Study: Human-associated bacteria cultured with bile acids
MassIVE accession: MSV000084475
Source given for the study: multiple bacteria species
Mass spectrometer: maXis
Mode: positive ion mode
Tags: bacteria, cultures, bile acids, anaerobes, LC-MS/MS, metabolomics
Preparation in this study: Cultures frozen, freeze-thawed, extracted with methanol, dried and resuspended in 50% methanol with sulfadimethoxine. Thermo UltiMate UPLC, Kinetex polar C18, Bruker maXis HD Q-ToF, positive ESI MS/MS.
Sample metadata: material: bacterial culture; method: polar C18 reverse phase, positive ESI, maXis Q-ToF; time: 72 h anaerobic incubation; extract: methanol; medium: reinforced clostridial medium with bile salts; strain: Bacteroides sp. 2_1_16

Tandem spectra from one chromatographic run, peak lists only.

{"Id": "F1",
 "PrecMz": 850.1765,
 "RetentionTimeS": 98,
 "data": {"86.096": 7, "229.155": 100, "230.158": 17, "231.172": 22, "622.028": 12}}

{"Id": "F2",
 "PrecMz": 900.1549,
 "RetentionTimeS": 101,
 "data": {"116.071": 28, "136.076": 24, "262.105": 6, "279.135": 100, "280.138": 16}}

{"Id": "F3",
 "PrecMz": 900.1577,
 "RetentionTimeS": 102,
 "data": {"116.070": 31, "117.076": 2, "136.076": 22, "234.113": 2, "262.105": 5, "279.135": 100, "280.137": 16, "281.140": 3}}

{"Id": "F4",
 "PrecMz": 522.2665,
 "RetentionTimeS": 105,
 "data": {"84.081": 20, "102.058": 18, "129.101": 40, "136.072": 16, "164.105": 19, "181.103": 22, "181.132": 18, "189.094": 26, "194.115": 34, "195.120": 21, "196.133": 39, "198.117": 19, "200.127": 17, "212.127": 48, "216.127": 20, "229.121": 21, "230.140": 100, "240.132": 17, "259.092": 18, "263.175": 42, "279.134": 24, "291.171": 44, "293.185": 44, "315.152": 16, "341.217": 16, "438.229": 44, "468.245": 21, "469.226": 16}}

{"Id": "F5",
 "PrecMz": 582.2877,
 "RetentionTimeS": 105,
 "data": {"86.060": 16, "116.070": 12, "147.080": 11, "155.078": 15, "172.085": 11, "183.077": 11, "187.107": 16, "188.112": 8, "198.129": 9, "211.103": 10, "226.120": 8, "244.128": 18, "260.102": 8, "268.128": 30, "279.099": 8, "279.132": 10, "293.116": 11, "293.151": 8, "301.118": 17, "308.158": 9, "314.152": 8, "339.162": 8, "357.175": 53, "358.173": 14, "396.189": 18, "454.231": 100, "470.771": 9, "582.293": 12}}

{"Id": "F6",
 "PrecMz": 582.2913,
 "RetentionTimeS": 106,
 "data": {"101.067": 11, "114.059": 8, "127.086": 23, "129.100": 16, "155.082": 27, "167.084": 8, "171.074": 14, "176.116": 8, "187.109": 30, "227.127": 9, "244.128": 12, "268.135": 13, "274.144": 9, "322.152": 10, "336.160": 8, "339.653": 8, "357.179": 44, "378.183": 9, "380.102": 11, "396.184": 14, "414.235": 14, "454.230": 100, "455.229": 26, "456.237": 12, "459.249": 9, "526.044": 9, "558.012": 11, "582.288": 19}}

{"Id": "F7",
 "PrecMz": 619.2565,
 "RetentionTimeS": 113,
 "data": {"125.993": 4, "217.083": 10, "244.095": 6, "245.076": 16, "246.084": 4, "262.106": 4, "267.943": 4, "289.944": 8, "292.923": 4, "331.954": 8, "349.966": 5, "351.962": 7, "358.161": 4, "375.188": 4, "393.972": 23, "395.966": 4, "413.975": 11, "415.977": 13, "416.957": 5, "455.986": 17, "457.981": 6, "475.990": 17, "477.990": 33, "478.985": 6, "540.005": 100, "541.008": 6, "558.017": 31, "559.023": 4}}

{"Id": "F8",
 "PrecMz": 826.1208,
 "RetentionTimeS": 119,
 "data": {"188.070": 31, "189.075": 3, "205.098": 15, "206.100": 3, "622.030": 100, "623.028": 15, "624.039": 3}}

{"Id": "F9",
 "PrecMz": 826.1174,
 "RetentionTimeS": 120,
 "data": {"146.061": 3, "188.071": 32, "189.073": 4, "205.097": 11, "622.029": 100, "623.031": 14, "624.027": 2}}

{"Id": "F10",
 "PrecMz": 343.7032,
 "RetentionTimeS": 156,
 "data": {"86.096": 100, "87.100": 3, "112.089": 7, "120.080": 4, "132.102": 6, "142.098": 3, "155.080": 3, "157.110": 3, "169.110": 6, "183.150": 52, "184.153": 7, "185.165": 51, "186.167": 8, "197.104": 3, "199.181": 15, "201.131": 6, "211.146": 9, "212.148": 4, "213.162": 7, "214.133": 11, "215.136": 6, "217.137": 3, "229.155": 73, "230.157": 7, "231.172": 15, "233.150": 2, "245.186": 11, "311.188": 5}}

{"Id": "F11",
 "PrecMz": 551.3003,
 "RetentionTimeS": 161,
 "data": {"86.096": 10, "116.071": 3, "120.081": 4, "126.056": 3, "173.130": 8, "183.116": 4, "195.113": 7, "200.139": 40, "201.125": 3, "201.143": 3, "211.148": 3, "215.140": 5, "226.119": 3, "228.132": 9, "229.156": 43, "230.158": 3, "244.132": 2, "310.134": 3, "325.189": 4, "326.207": 100, "327.210": 13, "352.187": 3, "437.736": 14, "438.242": 3, "438.744": 3, "449.231": 2, "451.244": 8, "451.745": 3}}

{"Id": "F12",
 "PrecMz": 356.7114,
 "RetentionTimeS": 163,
 "data": {"86.063": 6, "86.097": 100, "129.102": 8, "134.075": 6, "141.102": 5, "144.085": 5, "166.096": 5, "181.101": 6, "197.099": 10, "197.151": 5, "198.127": 5, "199.080": 5, "199.180": 79, "211.115": 8, "211.177": 6, "217.133": 13, "227.174": 19, "229.155": 21, "230.154": 9, "240.148": 26, "245.188": 16, "285.107": 6, "300.180": 5, "318.133": 5, "320.176": 8, "321.180": 5, "331.130": 5, "337.201": 7}}

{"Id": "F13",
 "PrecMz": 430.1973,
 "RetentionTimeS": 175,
 "data": {"84.046": 10, "84.081": 11, "86.098": 10, "109.047": 7, "188.069": 8, "251.134": 6, "258.148": 6, "260.133": 8, "261.132": 11, "287.163": 8, "310.160": 44, "310.666": 8, "316.154": 14, "330.135": 11, "331.142": 12, "349.148": 7, "357.654": 6, "365.681": 10, "371.657": 8, "380.665": 100, "381.164": 57, "381.667": 21, "382.164": 9, "383.196": 9, "400.198": 7, "407.196": 10, "423.192": 8, "430.197": 71}}

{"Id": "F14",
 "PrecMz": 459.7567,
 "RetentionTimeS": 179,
 "data": {"86.096": 8, "116.069": 16, "127.040": 6, "130.066": 11, "146.064": 6, "171.149": 100, "172.152": 8, "181.098": 7, "196.126": 8, "197.128": 7, "199.148": 16, "218.137": 7, "224.943": 7, "229.045": 8, "266.112": 15, "267.190": 6, "282.151": 8, "312.164": 12, "314.718": 6, "319.144": 6, "342.183": 8, "358.216": 9, "360.682": 11, "364.161": 7, "367.226": 7, "385.214": 11, "449.253": 12, "456.275": 10}}

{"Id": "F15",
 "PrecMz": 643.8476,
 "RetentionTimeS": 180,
 "data": {"86.095": 13, "101.072": 23, "120.081": 10, "182.119": 6, "199.108": 45, "213.125": 28, "215.138": 6, "217.133": 7, "227.103": 56, "229.116": 16, "230.119": 7, "245.118": 12, "247.129": 13, "279.172": 9, "307.160": 14, "326.175": 11, "342.181": 28, "343.184": 8, "344.182": 100, "345.186": 29, "386.209": 7, "427.264": 6, "455.263": 22, "472.291": 21, "555.331": 11, "583.325": 57, "584.326": 18, "585.328": 9}}

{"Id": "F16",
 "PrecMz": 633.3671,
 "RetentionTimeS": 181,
 "data": {"86.097": 30, "101.069": 8, "110.073": 11, "116.069": 13, "120.079": 9, "169.132": 9, "197.129": 9, "201.126": 12, "213.123": 100, "214.123": 8, "226.119": 20, "227.105": 14, "230.117": 13, "244.126": 12, "265.129": 10, "267.088": 8, "296.185": 8, "314.206": 8, "335.180": 8, "340.161": 12, "432.227": 11, "436.716": 9, "453.244": 31, "454.206": 10, "502.217": 8, "551.293": 9, "561.300": 10, "620.353": 9}}

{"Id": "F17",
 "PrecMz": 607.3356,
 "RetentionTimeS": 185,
 "data": {"86.097": 25, "110.073": 11, "126.060": 8, "133.062": 31, "155.083": 15, "183.146": 16, "185.163": 9, "213.092": 16, "213.161": 13, "215.109": 9, "217.136": 25, "230.114": 100, "231.118": 18, "231.171": 10, "232.120": 11, "233.138": 8, "245.131": 19, "261.166": 8, "279.130": 11, "337.223": 35, "338.224": 10, "365.217": 19, "383.187": 9, "399.207": 14, "491.288": 10, "548.785": 8, "579.265": 11, "594.318": 12}}

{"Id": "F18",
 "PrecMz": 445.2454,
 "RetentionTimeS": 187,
 "data": {"86.094": 12, "120.081": 6, "127.085": 10, "136.076": 100, "137.079": 6, "155.082": 43, "172.899": 6, "207.156": 6, "217.133": 50, "218.134": 11, "229.156": 53, "230.157": 7, "235.144": 48, "236.032": 6, "236.146": 10, "245.127": 30, "252.135": 7, "263.136": 23, "286.176": 11, "287.180": 7, "288.171": 6, "337.221": 9, "344.196": 6, "383.229": 43, "384.238": 12, "392.066": 6, "399.200": 32, "400.219": 6}}

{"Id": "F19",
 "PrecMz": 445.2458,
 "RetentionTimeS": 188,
 "data": {"86.096": 14, "120.079": 11, "136.076": 100, "155.086": 31, "173.128": 9, "183.147": 11, "185.085": 8, "197.125": 11, "217.135": 32, "229.155": 75, "230.154": 22, "235.145": 50, "236.143": 11, "245.126": 20, "250.089": 8, "261.125": 8, "262.118": 8, "263.140": 28, "286.179": 16, "287.183": 9, "342.174": 11, "381.651": 8, "383.228": 26, "388.112": 7, "399.213": 15, "400.215": 7, "402.193": 9, "441.717": 8}}

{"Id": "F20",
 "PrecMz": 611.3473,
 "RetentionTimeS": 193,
 "data": {"84.046": 10, "86.096": 9, "101.071": 5, "148.061": 6, "169.135": 6, "181.096": 4, "195.113": 4, "197.130": 8, "201.125": 4, "209.093": 5, "212.102": 5, "227.102": 4, "245.113": 100, "246.118": 8, "263.146": 4, "296.200": 9, "297.201": 4, "342.178": 9, "343.184": 4, "394.259": 5, "395.264": 8, "427.277": 4, "455.265": 13, "456.259": 6, "472.295": 7, "583.321": 22, "584.323": 6, "609.340": 4}}

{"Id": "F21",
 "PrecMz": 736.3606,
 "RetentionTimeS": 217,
 "data": {"86.096": 43, "127.088": 17, "129.104": 29, "141.102": 25, "143.085": 15, "156.082": 17, "171.077": 23, "188.104": 16, "197.129": 27, "364.179": 18, "374.710": 16, "383.228": 22, "407.245": 14, "409.209": 38, "415.220": 15, "443.255": 15, "450.916": 16, "488.718": 16, "510.276": 16, "514.787": 14, "596.142": 16, "600.313": 19, "612.306": 17, "614.815": 16, "650.313": 16, "684.353": 20, "709.822": 18, "736.358": 100}}

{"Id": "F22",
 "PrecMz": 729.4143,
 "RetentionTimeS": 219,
 "data": {"84.043": 21, "129.101": 21, "195.104": 22, "197.124": 20, "199.107": 62, "200.141": 63, "228.131": 36, "229.119": 37, "245.124": 27, "268.201": 17, "308.200": 17, "344.184": 96, "345.177": 26, "409.243": 18, "453.216": 17, "455.264": 33, "486.265": 17, "500.309": 17, "503.264": 21, "517.315": 19, "531.295": 18, "537.307": 33, "583.321": 100, "584.320": 36, "590.675": 21, "618.247": 17, "638.356": 19, "662.826": 18}}

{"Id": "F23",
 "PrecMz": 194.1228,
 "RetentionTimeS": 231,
 "data": {"94.031": 6, "97.955": 6, "98.060": 24, "103.025": 4, "106.032": 7, "107.049": 50, "110.971": 6, "113.938": 7, "135.044": 100, "136.048": 14, "149.069": 7, "152.903": 5, "190.971": 7, "191.930": 5, "192.109": 9}}

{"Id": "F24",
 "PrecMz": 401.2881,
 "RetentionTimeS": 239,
 "data": {"86.093": 8, "97.084": 8, "99.994": 9, "115.960": 17, "133.970": 15, "135.967": 13, "140.066": 7, "157.016": 8, "164.920": 8, "165.093": 9, "179.911": 10, "197.988": 12, "203.066": 5, "209.934": 7, "218.049": 11, "221.071": 8, "245.062": 11, "250.907": 8, "261.126": 6, "279.040": 7, "287.944": 7, "292.093": 10, "336.077": 12, "336.990": 11, "349.981": 14, "355.007": 8, "397.335": 7, "401.284": 100}}

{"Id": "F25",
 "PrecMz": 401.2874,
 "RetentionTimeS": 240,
 "data": {"86.097": 5, "115.960": 11, "119.087": 6, "129.104": 4, "130.960": 6, "138.969": 6, "145.102": 5, "157.094": 6, "159.123": 5, "181.118": 5, "186.967": 5, "200.915": 5, "207.026": 6, "213.074": 6, "215.022": 6, "222.876": 5, "236.853": 5, "243.941": 6, "254.086": 6, "266.023": 4, "276.986": 4, "311.187": 4, "329.961": 4, "331.203": 7, "368.002": 4, "395.969": 6, "398.341": 5, "401.288": 100}}

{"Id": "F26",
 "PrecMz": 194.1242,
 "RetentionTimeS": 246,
 "data": {"79.055": 7, "94.024": 7, "103.947": 7, "105.043": 7, "107.049": 57, "108.051": 6, "111.031": 12, "111.092": 4, "112.023": 7, "135.044": 100, "136.047": 8, "148.897": 7, "170.944": 8, "180.901": 4}}

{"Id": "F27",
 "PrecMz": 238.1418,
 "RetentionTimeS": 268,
 "data": {"83.046": 7, "106.065": 10, "107.076": 8, "108.079": 8, "136.114": 9, "136.931": 9, "149.085": 12, "151.984": 6, "157.016": 9, "157.172": 10, "166.868": 10, "167.919": 8, "178.123": 100, "181.104": 9, "193.986": 8, "195.112": 6, "199.068": 5, "210.947": 16, "211.168": 8, "228.046": 8, "238.139": 12}}

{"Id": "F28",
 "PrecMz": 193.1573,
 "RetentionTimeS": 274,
 "data": {"83.018": 8, "84.080": 7, "84.961": 20, "92.057": 7, "94.054": 7, "98.062": 10, "98.957": 6, "105.068": 13, "107.049": 49, "107.117": 5, "108.903": 4, "110.072": 8, "132.967": 8, "134.939": 6, "135.046": 100, "137.045": 10, "137.967": 8, "139.983": 7, "147.088": 11, "150.088": 7, "162.916": 10, "163.116": 9, "165.032": 10, "165.971": 5, "174.956": 6, "176.889": 8}}

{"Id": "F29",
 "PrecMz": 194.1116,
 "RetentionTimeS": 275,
 "data": {"81.070": 10, "86.954": 4, "98.059": 8, "99.004": 6, "107.047": 29, "108.051": 11, "109.928": 6, "113.943": 11, "121.050": 8, "126.023": 7, "135.044": 100, "136.048": 17, "167.065": 9}}

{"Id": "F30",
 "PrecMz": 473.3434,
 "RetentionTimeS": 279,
 "data": {"82.943": 6, "99.985": 7, "128.954": 13, "132.964": 5, "154.051": 8, "179.086": 5, "227.058": 5, "231.126": 5, "235.185": 8, "253.109": 7, "256.174": 6, "257.040": 8, "259.044": 6, "262.132": 6, "262.149": 6, "272.161": 6, "278.995": 6, "287.180": 6, "292.896": 5, "304.992": 8, "309.958": 8, "310.927": 8, "315.757": 6, "343.950": 7, "375.171": 7, "376.882": 7, "405.100": 8, "473.344": 100}}

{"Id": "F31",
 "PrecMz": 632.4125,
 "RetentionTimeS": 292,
 "data": {"245.154": 5, "337.253": 3, "355.264": 100, "356.267": 26, "357.271": 4, "373.275": 17, "374.277": 7, "428.268": 3, "431.275": 13, "432.278": 3, "437.275": 2, "447.241": 15, "448.247": 5, "465.253": 27, "466.257": 8, "467.255": 2, "483.261": 5, "484.260": 2}}

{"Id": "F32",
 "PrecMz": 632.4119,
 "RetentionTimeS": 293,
 "data": {"213.165": 3, "245.154": 4, "337.253": 6, "355.263": 100, "356.268": 28, "357.271": 4, "373.274": 23, "374.274": 5, "410.259": 4, "410.764": 2, "419.263": 3, "431.279": 12, "432.280": 4, "437.278": 2, "447.240": 14, "448.247": 4, "465.253": 27, "466.256": 6, "483.262": 4}}

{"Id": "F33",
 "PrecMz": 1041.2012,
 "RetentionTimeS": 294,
 "data": {"355.263": 22, "356.266": 9, "373.276": 61, "374.274": 12, "391.285": 11, "437.786": 6, "614.400": 10, "623.406": 19, "623.905": 9, "624.917": 4, "632.412": 100, "632.913": 77, "633.416": 24, "633.920": 11, "634.417": 7, "781.554": 4, "799.576": 8, "817.585": 20, "818.585": 13, "819.581": 4, "836.551": 4, "837.037": 4, "837.085": 3, "837.557": 7, "855.526": 62, "856.531": 29, "857.535": 15, "858.536": 4}}

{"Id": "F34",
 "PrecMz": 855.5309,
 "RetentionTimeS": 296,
 "data": {"155.082": 5, "186.076": 5, "203.121": 5, "317.161": 5, "352.207": 6, "355.277": 5, "373.274": 5, "431.279": 7, "432.298": 7, "447.251": 28, "448.193": 4, "451.218": 5, "453.260": 14, "465.253": 72, "466.255": 5, "467.272": 6, "469.237": 6, "483.272": 14, "484.246": 4, "485.273": 5, "491.226": 5, "521.369": 5, "567.242": 6, "634.896": 7, "644.012": 9, "651.388": 13, "835.988": 5, "855.525": 100}}

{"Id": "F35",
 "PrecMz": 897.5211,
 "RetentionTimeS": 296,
 "data": {"113.072": 2, "184.069": 3, "322.174": 2, "343.081": 2, "355.269": 6, "431.284": 20, "432.285": 5, "453.262": 14, "454.020": 2, "454.249": 3, "471.271": 3, "484.320": 2, "485.247": 4, "489.233": 100, "490.237": 29, "491.235": 46, "492.237": 8, "495.252": 3, "561.175": 3, "561.695": 3, "582.868": 4, "651.381": 3, "663.379": 3, "670.429": 2, "732.935": 3, "823.441": 3, "855.513": 2, "889.934": 3}}

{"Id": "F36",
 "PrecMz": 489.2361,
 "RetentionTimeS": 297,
 "data": {"80.949": 53, "81.073": 13, "82.943": 12, "130.086": 12, "138.073": 11, "140.065": 13, "193.061": 14, "199.144": 30, "215.176": 12, "220.933": 20, "253.214": 10, "255.176": 13, "355.267": 20, "356.273": 12, "411.184": 13, "411.225": 22, "411.722": 11, "429.234": 17, "429.733": 11, "431.012": 11, "431.277": 82, "433.239": 35, "447.242": 59, "448.243": 20, "453.254": 63, "454.266": 23, "465.260": 100, "466.264": 11}}

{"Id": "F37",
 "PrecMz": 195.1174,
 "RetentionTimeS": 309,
 "data": {"84.964": 10, "107.048": 38, "122.026": 6, "135.043": 100, "154.073": 8, "172.991": 10, "176.109": 5}}

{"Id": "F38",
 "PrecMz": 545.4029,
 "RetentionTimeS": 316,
 "data": {"98.988": 6, "101.953": 12, "128.953": 6, "132.006": 11, "142.934": 9, "161.094": 9, "175.034": 8, "181.035": 7, "205.068": 10, "224.039": 8, "241.126": 8, "257.048": 8, "275.073": 9, "294.877": 9, "300.116": 6, "304.993": 10, "392.969": 7, "401.048": 7, "418.846": 7, "420.829": 9, "427.010": 11, "446.811": 12, "448.186": 8, "450.975": 8, "476.249": 10, "494.307": 10, "517.012": 10, "545.403": 100}}

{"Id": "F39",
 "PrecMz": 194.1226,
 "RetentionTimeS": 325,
 "data": {"79.057": 8, "84.959": 5, "85.040": 6, "93.057": 5, "107.023": 4, "107.049": 33, "108.052": 5, "108.853": 3, "116.996": 3, "120.946": 5, "135.045": 100, "136.048": 5, "137.118": 4, "151.124": 4, "152.071": 5, "194.120": 10}}

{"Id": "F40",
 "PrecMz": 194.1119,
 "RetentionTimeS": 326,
 "data": {"84.958": 6, "85.945": 5, "107.049": 46, "108.050": 4, "109.042": 4, "110.979": 7, "126.975": 5, "133.073": 3, "135.044": 100, "136.046": 12, "136.929": 4, "137.109": 4, "149.960": 3, "194.114": 2}}

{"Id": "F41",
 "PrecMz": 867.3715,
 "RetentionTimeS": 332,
 "data": {"437.189": 6, "453.167": 100, "454.174": 26, "455.169": 14, "456.178": 5}}

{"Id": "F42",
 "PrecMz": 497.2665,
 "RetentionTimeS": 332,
 "data": {"83.061": 25, "90.975": 5, "124.989": 15, "147.003": 7, "161.010": 11, "170.997": 7, "171.112": 4, "185.011": 5, "212.144": 6, "222.902": 6, "232.914": 11, "295.086": 5, "310.839": 5, "313.090": 4, "316.874": 6, "360.061": 7, "415.895": 5, "419.932": 4, "428.875": 6, "433.107": 6, "437.140": 5, "437.193": 100, "438.203": 12, "439.197": 5, "440.736": 4, "453.168": 6, "453.264": 6, "471.262": 4}}

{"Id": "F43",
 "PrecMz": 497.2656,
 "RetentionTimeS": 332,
 "data": {"83.060": 82, "84.061": 21, "98.976": 8, "119.084": 7, "124.989": 9, "132.985": 7, "140.941": 9, "143.002": 12, "158.964": 9, "161.011": 20, "177.061": 7, "185.009": 8, "232.020": 7, "251.063": 7, "261.039": 7, "269.077": 8, "300.126": 7, "352.887": 9, "365.089": 8, "385.310": 7, "437.191": 100, "438.199": 49, "439.208": 8, "453.157": 9, "454.166": 10, "461.508": 10, "465.155": 7, "471.182": 8}}

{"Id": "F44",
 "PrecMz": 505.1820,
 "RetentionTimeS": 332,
 "data": {"84.044": 13, "150.982": 13, "168.936": 13, "194.931": 13, "219.035": 12, "234.116": 11, "235.049": 7, "238.929": 6, "244.935": 13, "254.898": 9, "262.077": 7, "262.923": 13, "264.024": 16, "318.981": 7, "320.876": 9, "340.896": 10, "395.867": 6, "421.080": 8, "430.239": 7, "431.140": 12, "437.195": 100, "438.195": 23, "439.188": 5, "450.833": 9, "503.247": 13}}

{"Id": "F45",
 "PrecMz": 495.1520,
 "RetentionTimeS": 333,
 "data": {"83.060": 83, "98.977": 19, "123.002": 7, "132.988": 6, "145.094": 9, "155.002": 8, "188.911": 8, "220.936": 7, "241.012": 8, "254.074": 5, "254.901": 9, "259.063": 10, "261.044": 8, "306.957": 8, "310.023": 6, "333.106": 7, "355.016": 6, "355.202": 10, "360.106": 5, "409.772": 5, "432.208": 4, "437.196": 100, "438.203": 40, "458.804": 8, "465.208": 8, "493.216": 8}}

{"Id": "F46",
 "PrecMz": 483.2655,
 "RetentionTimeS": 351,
 "data": {"129.095": 7, "166.919": 8, "180.900": 5, "185.887": 11, "214.168": 6, "287.154": 9, "298.878": 5, "306.864": 7, "310.883": 7, "336.786": 10, "367.114": 7, "381.188": 8, "390.118": 6, "428.993": 7, "435.238": 7, "437.266": 100, "438.271": 20, "439.010": 5, "455.282": 5, "481.262": 5}}

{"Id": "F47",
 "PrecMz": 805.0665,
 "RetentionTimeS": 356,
 "data": {"357.279": 2, "415.282": 100, "416.286": 21, "417.290": 2, "433.293": 16, "434.296": 4, "608.419": 2}}

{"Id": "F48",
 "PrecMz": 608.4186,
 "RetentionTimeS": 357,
 "data": {"175.150": 4, "201.166": 2, "207.139": 2, "215.182": 3, "247.170": 3, "275.205": 3, "321.260": 2, "339.265": 4, "357.279": 100, "358.282": 25, "359.291": 5, "403.272": 2, "403.772": 2, "412.277": 4, "412.774": 3, "413.238": 3, "431.249": 16, "432.252": 5, "449.257": 22, "450.263": 4, "467.268": 13, "468.273": 5}}

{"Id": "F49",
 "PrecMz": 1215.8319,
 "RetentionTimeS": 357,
 "data": {"431.256": 6, "437.267": 11, "823.540": 100, "824.543": 51, "825.544": 16, "826.551": 4, "829.554": 19, "830.560": 6}}

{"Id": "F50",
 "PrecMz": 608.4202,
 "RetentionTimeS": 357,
 "data": {"121.099": 2, "149.135": 3, "175.146": 4, "181.126": 2, "195.141": 3, "215.179": 4, "221.154": 3, "229.197": 4, "243.215": 2, "248.172": 2, "339.270": 5, "357.280": 100, "358.282": 29, "359.285": 8, "375.288": 2, "394.765": 5, "404.269": 3, "412.271": 4, "413.239": 5, "421.774": 3, "431.248": 17, "432.251": 7, "449.258": 30, "450.263": 3, "467.270": 21, "468.272": 3, "590.416": 3, "608.423": 5}}

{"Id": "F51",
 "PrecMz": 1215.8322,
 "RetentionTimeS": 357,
 "data": {"431.256": 4, "432.259": 2, "437.266": 18, "438.275": 2, "823.539": 100, "824.542": 48, "825.541": 15, "826.547": 4, "827.534": 3, "829.553": 31, "830.553": 8}}
